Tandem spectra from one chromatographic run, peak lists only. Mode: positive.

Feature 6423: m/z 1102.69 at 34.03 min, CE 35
339.08 7
485.23 15
486.24 22
487.26 4
504.42 6
514.26 4
607.38 7
608.36 9
633.35 4
647.23 18
648.41 28
665.30 81
666.28 100
892.38 13
893.32 9
971.53 11
989.52 6
1043.81 11
1044.52 25
1074.65 4
1083.84 9
1084.60 39

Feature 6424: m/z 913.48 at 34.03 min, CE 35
578.96 63
580.40 28
628.83 49
819.25 20
850.06 100
890.70 65
899.37 30

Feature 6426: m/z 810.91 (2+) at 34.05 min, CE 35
308.34 2
538.31 2
666.07 11
679.85 27
680.51 20
722.55 13
728.12 5
736.57 100
737.39 12
780.32 2
787.81 11
788.52 10
792.85 4
793.58 8
801.74 5
994.53 4
1065.41 7
1066.39 5
1164.49 16
1165.53 9
1221.65 6
1222.67 4

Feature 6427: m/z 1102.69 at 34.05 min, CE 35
339.27 7
391.25 3
485.27 22
486.29 15
504.02 4
514.31 3
598.32 3
607.31 10
608.39 5
647.35 30
648.35 15
665.24 100
666.29 49
891.40 7
892.37 11
893.34 4
971.52 6
989.53 4
1043.43 13
1044.57 13
1083.62 17
1084.59 29

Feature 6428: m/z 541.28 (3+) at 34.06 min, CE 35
453.80 1
456.20 1
491.57 13
497.74 2
498.42 3
509.96 8
525.87 5
529.51 1
583.16 2
680.38 7
736.82 100
1222.55 1

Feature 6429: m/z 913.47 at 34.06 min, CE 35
679.93 14
701.50 37
720.06 33
823.30 52
838.67 100
868.73 72

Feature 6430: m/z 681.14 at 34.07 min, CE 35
260.15 3
314.14 16
329.12 100
353.05 4
359.19 2

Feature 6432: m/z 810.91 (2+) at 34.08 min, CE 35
439.07 2
456.27 3
666.15 11
679.83 26
680.50 28
722.56 15
727.67 3
736.56 100
737.48 13
788.12 17
788.94 2
793.21 8
793.98 4
801.74 3
994.49 3
1065.44 6
1066.40 3
1164.47 17
1165.52 9
1166.60 2
1221.58 6
1222.70 5

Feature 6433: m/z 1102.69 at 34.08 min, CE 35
339.15 7
485.29 25
486.27 17
504.24 4
598.31 4
607.34 9
632.30 5
647.33 29
648.43 17
665.29 100
666.39 46
891.34 7
892.32 11
893.62 5
970.45 5
971.46 5
988.47 4
989.54 5
1043.42 13
1044.55 10
1083.54 21
1084.66 26

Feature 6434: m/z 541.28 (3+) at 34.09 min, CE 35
405.07 2
491.50 12
498.05 4
509.91 8
525.22 1
525.96 3
583.18 2
680.15 5
736.88 100

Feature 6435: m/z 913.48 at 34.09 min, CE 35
590.05 52
741.55 17
853.68 26
854.50 21
877.16 100

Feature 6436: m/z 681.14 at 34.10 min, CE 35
260.22 3
299.05 1
313.16 2
314.10 19
329.16 100
353.15 4
359.20 6

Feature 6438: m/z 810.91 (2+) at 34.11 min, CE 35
308.30 2
666.11 12
680.07 51
680.89 7
722.62 13
723.57 2
727.63 4
728.45 2
736.55 100
737.42 9
788.16 18
793.17 6
793.92 5
801.68 5
994.44 4
1065.45 6
1066.57 3
1164.58 16
1165.53 11
1166.55 2
1221.58 7
1222.57 5

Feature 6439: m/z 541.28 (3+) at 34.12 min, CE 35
456.35 1
482.27 1
491.54 12
497.79 3
498.41 1
509.90 10
525.99 6
583.34 1
626.39 1
627.24 1
680.25 6
728.47 1
736.78 100
737.45 10

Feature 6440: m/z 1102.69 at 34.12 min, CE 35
339.20 8
485.41 23
486.37 15
487.33 4
504.27 7
607.25 14
608.36 8
647.31 25
648.34 26
665.33 100
666.30 70
891.61 6
892.40 13
893.36 4
970.48 4
971.46 6
989.64 5
1043.37 11
1044.46 15
1074.54 4
1083.73 22
1084.62 32

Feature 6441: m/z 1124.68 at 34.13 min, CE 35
863.49 3
864.66 2
898.54 2
899.56 2
948.60 1
994.66 8
995.69 7
1037.68 3
1038.63 4
1061.68 1
1062.79 2
1065.66 100
1066.64 98
1067.58 2
1095.65 3
1096.70 4
1105.64 22
1106.70 25

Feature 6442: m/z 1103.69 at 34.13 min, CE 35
339.16 7
357.41 7
485.35 13
486.37 25
487.40 25
537.33 6
608.52 12
609.46 9
647.41 23
648.38 32
649.37 31
665.32 41
666.32 100
667.41 76
892.34 5
893.62 14
894.44 6
972.54 7
1044.65 10
1045.49 29
1084.86 17
1085.70 46

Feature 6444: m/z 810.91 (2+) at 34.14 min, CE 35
308.34 2
456.40 2
665.83 8
666.52 5
680.12 50
681.01 4
722.62 13
727.95 5
736.62 100
737.47 10
788.11 19
789.07 3
793.20 8
793.93 2
801.73 3
994.49 4
1065.47 7
1066.50 4
1164.52 18
1165.50 10
1221.59 6
1222.55 4

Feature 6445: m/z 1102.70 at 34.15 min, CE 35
339.20 8
357.27 4
391.30 4
485.38 25
486.26 17
504.34 7
607.31 10
632.35 4
647.28 30
648.31 16
665.33 100
666.41 52
834.32 4
891.57 7
892.45 9
893.44 5
971.55 7
988.40 4
1043.41 12
1044.39 14
1083.64 23
1084.70 27

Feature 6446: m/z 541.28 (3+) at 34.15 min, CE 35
404.71 1
456.35 2
474.84 1
482.32 2
483.79 1
491.58 17
498.15 4
509.88 12
525.93 7
583.10 4
680.30 6
736.77 100
737.44 8

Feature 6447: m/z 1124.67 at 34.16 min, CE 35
863.64 2
864.60 2
881.56 1
898.46 1
899.58 2
948.76 1
994.54 7
995.62 7
1037.64 3
1038.68 5
1061.91 1
1065.66 95
1066.63 100
1067.63 1
1095.61 3
1096.69 4
1105.63 20
1106.62 28

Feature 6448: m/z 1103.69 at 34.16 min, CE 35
340.21 6
485.22 16
486.30 35
487.33 10
504.33 6
607.56 7
608.31 9
609.23 10
647.28 17
648.28 24
649.35 32
665.23 47
666.32 90
667.43 100
892.31 11
893.44 9
894.50 9
972.53 6
990.58 7
1044.67 11
1045.50 29
1085.70 66

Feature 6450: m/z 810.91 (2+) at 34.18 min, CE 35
308.25 4
538.23 4
666.09 21
679.85 47
680.52 44
722.68 19
727.71 9
736.32 100
737.03 88
788.02 30
788.97 7
793.04 13
794.00 7
801.56 6
994.46 6
1065.44 14
1066.54 5
1164.53 24
1165.49 16
1166.71 5
1221.63 12
1222.61 7

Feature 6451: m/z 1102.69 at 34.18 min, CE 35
339.13 8
485.33 19
486.31 23
504.24 5
536.40 4
607.38 10
608.30 8
632.60 4
647.26 34
648.40 32
665.26 96
666.26 100
875.58 4
891.46 4
892.37 10
893.42 11
970.62 6
971.53 8
1043.48 7
1044.54 23
1083.77 11
1084.61 48

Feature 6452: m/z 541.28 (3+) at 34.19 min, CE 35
456.41 2
482.27 2
491.61 12
498.03 3
498.81 1
509.97 8
526.03 6
583.19 3
680.39 4
736.90 100
1222.67 2

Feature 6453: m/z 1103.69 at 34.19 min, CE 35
339.22 5
485.32 12
486.27 20
487.29 10
504.27 5
609.40 10
647.64 18
648.36 24
649.39 19
665.32 42
666.30 100
667.39 55
762.70 4
893.48 12
894.45 8
971.57 4
972.44 9
990.51 10
1044.53 7
1045.39 26
1084.79 21
1085.71 42

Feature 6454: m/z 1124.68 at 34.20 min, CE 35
863.51 2
864.60 2
899.65 1
949.75 1
994.58 5
995.63 7
1037.56 2
1038.79 4
1062.68 1
1065.63 63
1066.64 100
1067.74 2
1095.67 2
1096.80 3
1105.58 13
1106.62 25

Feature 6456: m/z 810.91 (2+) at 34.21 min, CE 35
308.29 5
456.31 5
666.07 18
680.07 77
680.92 6
722.65 23
727.70 8
736.36 100
737.04 76
788.09 22
789.01 5
792.95 5
793.71 10
801.73 9
994.54 5
1065.48 15
1066.51 9
1164.55 26
1165.59 16
1166.68 4
1221.47 12
1222.56 8

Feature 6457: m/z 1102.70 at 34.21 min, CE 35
339.18 8
357.21 4
372.35 5
485.36 27
486.31 12
504.33 5
607.31 10
608.27 5
647.27 28
648.36 17
665.27 100
666.33 54
745.21 4
891.43 7
892.40 10
893.45 6
971.43 6
989.61 4
1043.49 12
1044.51 10
1083.62 22
1084.59 28

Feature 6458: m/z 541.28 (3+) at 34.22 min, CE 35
456.29 1
482.30 2
491.59 13
498.03 3
509.43 1
510.05 7
520.05 1
525.77 6
583.11 3
626.29 2
679.82 1
680.49 3
728.17 1
736.74 100
737.44 8

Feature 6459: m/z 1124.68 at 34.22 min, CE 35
863.47 2
864.59 2
898.52 2
899.59 2
948.61 1
994.65 7
995.70 8
1037.72 4
1038.75 5
1061.76 1
1062.79 2
1065.70 91
1066.64 100
1067.56 1
1095.69 3
1096.71 4
1105.72 23
1106.67 26

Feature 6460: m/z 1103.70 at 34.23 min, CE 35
340.24 5
485.39 12
486.32 22
487.37 23
514.27 5
608.30 15
609.37 6
647.31 11
648.37 27
649.37 19
665.23 34
666.37 100
667.32 86
892.39 6
893.50 14
894.45 5
971.72 7
972.48 14
989.73 5
1044.33 7
1045.39 28
1085.55 61

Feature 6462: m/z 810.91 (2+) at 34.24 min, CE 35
308.24 3
456.36 2
666.05 11
680.08 48
680.96 7
722.30 7
723.05 6
727.67 5
736.59 100
737.59 5
788.14 16
793.18 9
793.99 5
801.98 3
994.34 3
995.36 2
1065.51 8
1066.61 4
1164.60 15
1165.52 10
1221.59 7
1222.61 6

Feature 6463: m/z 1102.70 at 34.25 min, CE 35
339.19 8
357.17 4
485.33 22
486.33 18
504.25 7
598.27 6
607.31 12
608.31 7
647.32 34
648.34 18
665.33 100
666.38 57
834.36 5
891.36 6
892.44 11
893.42 5
970.48 7
971.52 5
1043.44 9
1044.53 14
1083.63 15
1084.62 33

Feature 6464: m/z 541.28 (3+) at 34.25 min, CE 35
482.25 1
491.50 10
498.10 3
509.93 7
525.06 1
525.94 4
583.17 3
626.36 2
680.27 4
736.89 100
737.84 1
1222.59 1

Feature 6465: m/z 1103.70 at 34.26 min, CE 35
340.32 8
485.32 18
486.34 33
487.26 17
504.41 8
608.19 18
609.39 10
647.36 13
648.35 43
649.44 36
665.46 49
666.39 99
667.33 100
892.51 8
893.54 16
894.44 8
972.24 16
1044.94 33
1045.62 19
1075.65 7
1085.20 24
1085.81 61

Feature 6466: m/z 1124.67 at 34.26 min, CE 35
863.45 1
864.57 1
898.63 1
899.56 1
949.67 1
994.64 5
995.72 9
1037.64 2
1038.60 5
1062.77 2
1065.63 59
1066.62 100
1067.49 1
1095.65 3
1096.76 5
1105.62 14
1106.65 25

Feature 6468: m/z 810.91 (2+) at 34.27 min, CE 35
666.12 14
680.08 48
680.94 4
722.69 12
727.62 5
728.46 4
736.59 100
737.41 10
788.12 19
789.10 3
793.23 6
794.04 3
801.41 4
802.14 3
994.54 4
995.61 3
1065.48 6
1066.48 4
1164.60 14
1165.61 9
1221.60 7
1222.64 3

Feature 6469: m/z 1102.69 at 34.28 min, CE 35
339.24 8
485.30 23
486.31 17
487.31 4
504.31 5
607.35 11
608.32 7
632.27 5
647.30 22
648.38 23
665.30 100
666.37 81
746.29 4
891.42 4
892.48 12
893.48 7
971.56 5
989.39 4
1043.46 7
1044.41 17
1083.60 12
1084.56 39

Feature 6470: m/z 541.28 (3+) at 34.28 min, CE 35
491.56 12
498.09 3
509.94 10
524.81 2
525.90 7
529.11 1
583.18 2
626.29 1
680.43 4
736.80 100
737.44 6

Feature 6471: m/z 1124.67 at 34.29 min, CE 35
863.47 1
864.57 2
899.68 1
948.65 1
949.64 1
994.53 4
995.62 7
1022.70 1
1037.74 2
1038.65 4
1062.77 1
1065.63 44
1066.63 100
1067.71 2
1095.51 2
1096.64 3
1105.66 11
1106.73 27

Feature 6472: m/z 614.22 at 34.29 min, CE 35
197.08 17
375.27 15
398.33 24
399.25 68
400.30 43
401.39 25
439.07 30
448.12 31
449.24 40
451.38 28
452.29 40
478.90 19
531.48 28
539.38 18
566.60 33
581.53 34
582.55 55
590.96 16
596.15 100
596.91 93
599.67 42
604.90 31

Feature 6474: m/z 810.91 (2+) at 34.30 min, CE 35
308.15 3
538.27 2
666.04 13
666.99 3
679.88 29
680.52 25
722.68 16
728.13 5
736.59 100
737.45 9
787.85 10
788.49 8
793.09 5
793.94 3
801.66 3
994.43 4
1065.63 8
1066.52 3
1164.60 16
1165.60 9
1221.64 8
1222.68 4

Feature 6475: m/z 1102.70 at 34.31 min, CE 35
339.06 8
372.26 5
391.37 5
485.32 23
486.34 21
504.29 4
514.34 4
536.17 4
607.33 10
647.27 35
648.35 22
665.29 100
666.29 71
891.34 5
892.42 16
893.29 5
970.54 6
971.57 5
1043.55 10
1044.45 18
1083.55 14
1084.60 33

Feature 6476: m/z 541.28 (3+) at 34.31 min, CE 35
453.91 1
456.19 2
482.25 2
491.49 13
498.06 4
509.81 8
525.33 2
526.05 5
533.64 1
583.11 4
626.41 1
680.21 4
736.76 100
737.46 5

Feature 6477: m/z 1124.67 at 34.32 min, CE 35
863.45 2
864.51 3
898.69 2
899.73 1
948.65 1
994.60 7
995.61 7
1037.66 3
1038.75 4
1061.71 1
1062.79 1
1065.60 76
1066.63 100
1067.60 2
1095.71 3
1096.69 4
1105.67 16
1106.65 26

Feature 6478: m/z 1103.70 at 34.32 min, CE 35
339.21 7
392.15 8
485.29 18
486.29 19
487.30 14
505.36 5
607.48 6
608.43 9
647.21 11
648.26 24
649.40 17
665.30 38
666.33 100
667.28 76
892.49 10
893.46 17
894.47 9
972.54 12
990.53 7
1045.54 32
1075.50 5
1085.65 65

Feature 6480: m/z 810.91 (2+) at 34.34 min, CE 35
308.21 2
421.28 2
666.10 12
680.09 45
681.00 4
722.63 13
728.01 3
736.59 100
737.52 7
788.10 18
788.91 3
793.22 6
793.95 4
802.09 2
994.38 4
1065.47 7
1066.53 5
1164.57 14
1165.52 9
1166.56 2
1221.54 5
1222.62 4

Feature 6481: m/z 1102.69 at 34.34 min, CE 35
339.22 7
391.25 5
485.42 25
486.36 20
487.23 7
504.31 7
607.28 10
608.36 6
619.48 5
647.33 28
648.26 31
665.30 100
666.25 91
892.38 10
893.47 9
971.56 7
989.50 5
1043.47 9
1044.42 23
1074.62 5
1083.57 15
1084.60 45

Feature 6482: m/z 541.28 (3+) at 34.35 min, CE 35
405.00 2
456.13 1
482.46 2
491.58 15
498.24 4
509.81 8
525.99 6
529.44 1
583.27 3
626.37 2
680.28 4
728.35 1
736.81 100
737.45 10

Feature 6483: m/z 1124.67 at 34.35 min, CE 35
863.56 2
864.53 2
898.66 2
899.66 1
948.82 1
949.83 1
994.61 6
995.60 6
1037.64 3
1038.66 3
1061.73 2
1062.71 1
1065.68 81
1066.68 100
1067.64 2
1095.68 3
1096.79 5
1105.69 20
1106.70 26
1107.71 1

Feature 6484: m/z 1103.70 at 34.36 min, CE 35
339.07 8
485.30 10
486.35 27
487.29 17
537.44 7
608.36 9
609.34 6
647.30 11
648.36 29
649.38 20
665.35 49
666.36 100
667.43 63
892.52 8
893.43 16
894.47 9
971.39 6
1044.37 6
1045.48 29
1075.63 8
1084.85 10
1085.73 40

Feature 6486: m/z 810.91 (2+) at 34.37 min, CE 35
308.17 3
666.04 12
680.16 49
722.61 11
723.57 3
727.95 4
736.59 100
737.45 9
788.12 17
788.91 4
792.79 3
793.51 7
794.41 3
802.09 3
994.37 4
995.42 2
1065.37 7
1066.59 5
1164.54 19
1165.56 9
1221.55 9
1222.56 5

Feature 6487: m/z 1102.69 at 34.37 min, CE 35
339.32 6
485.32 24
486.25 19
487.17 5
504.31 5
607.36 12
647.25 30
648.35 30
665.27 100
666.34 91
834.32 5
891.43 6
892.36 15
893.40 9
971.40 7
988.99 6
1043.49 9
1044.56 27
1073.76 5
1074.67 5
1083.75 12
1084.77 42

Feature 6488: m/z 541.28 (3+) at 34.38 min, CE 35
405.05 1
456.34 1
482.35 1
491.57 11
498.00 3
509.82 10
524.97 1
525.91 5
583.08 2
680.15 4
736.80 100
737.53 6

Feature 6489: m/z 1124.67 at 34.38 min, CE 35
863.49 2
864.58 2
898.51 2
899.67 1
948.59 1
994.62 6
995.70 6
1021.75 1
1037.64 2
1038.76 4
1062.68 1
1065.71 76
1066.64 100
1067.75 1
1095.69 3
1096.71 4
1105.71 19
1106.67 24

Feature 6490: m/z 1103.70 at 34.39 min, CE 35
339.24 6
340.25 7
485.49 12
486.42 17
487.30 15
607.49 4
609.23 5
633.50 4
647.29 16
648.31 35
649.33 16
665.49 48
666.39 100
667.43 53
834.59 6
893.52 15
972.63 7
990.51 4
1044.35 5
1045.30 31
1084.83 15
1085.59 40

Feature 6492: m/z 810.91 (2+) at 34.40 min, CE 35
308.32 3
538.19 3
665.79 8
666.42 6
680.10 58
680.98 4
722.36 11
723.16 6
727.81 4
736.60 100
737.55 11
787.95 13
788.67 6
793.47 6
801.80 6
994.61 3
1065.49 9
1066.52 4
1164.52 19
1165.47 12
1221.56 7
1222.65 5

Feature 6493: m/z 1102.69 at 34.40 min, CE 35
339.27 7
485.37 22
486.35 20
487.32 6
607.36 10
608.36 5
647.31 27
648.35 22
665.30 100
666.40 62
746.29 3
891.51 7
892.45 9
893.45 5
970.49 5
971.52 7
988.72 5
989.60 5
1043.39 12
1044.50 18
1083.55 18
1084.60 37

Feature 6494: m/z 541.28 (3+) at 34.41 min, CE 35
482.21 1
491.55 14
497.72 2
498.56 2
509.87 13
525.72 7
582.96 2
626.36 2
680.23 5
736.75 100
737.38 9

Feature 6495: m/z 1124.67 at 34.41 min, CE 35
863.49 1
864.64 2
949.58 1
994.67 3
995.70 7
1037.65 2
1038.60 3
1062.73 1
1065.63 38
1066.66 100
1067.58 1
1096.68 4
1105.63 8
1106.68 28

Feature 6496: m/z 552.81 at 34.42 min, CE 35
324.05 33
333.35 17
379.10 19
421.00 23
439.08 43
450.34 23
451.30 21
457.16 48
466.54 26
467.90 45
473.78 18
481.12 55
489.72 18
494.90 27
496.00 19
512.20 16
519.60 17
529.52 67
533.42 45
538.38 74
541.78 100
547.52 23

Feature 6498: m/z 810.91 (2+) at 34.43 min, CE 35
308.26 4
666.15 18
679.90 56
680.53 25
722.30 11
723.06 11
728.04 6
736.38 100
737.03 70
780.34 5
788.17 28
789.05 4
793.22 9
793.82 8
801.69 8
994.48 7
995.53 5
1065.48 10
1164.53 24
1165.53 15
1221.63 11
1222.60 6

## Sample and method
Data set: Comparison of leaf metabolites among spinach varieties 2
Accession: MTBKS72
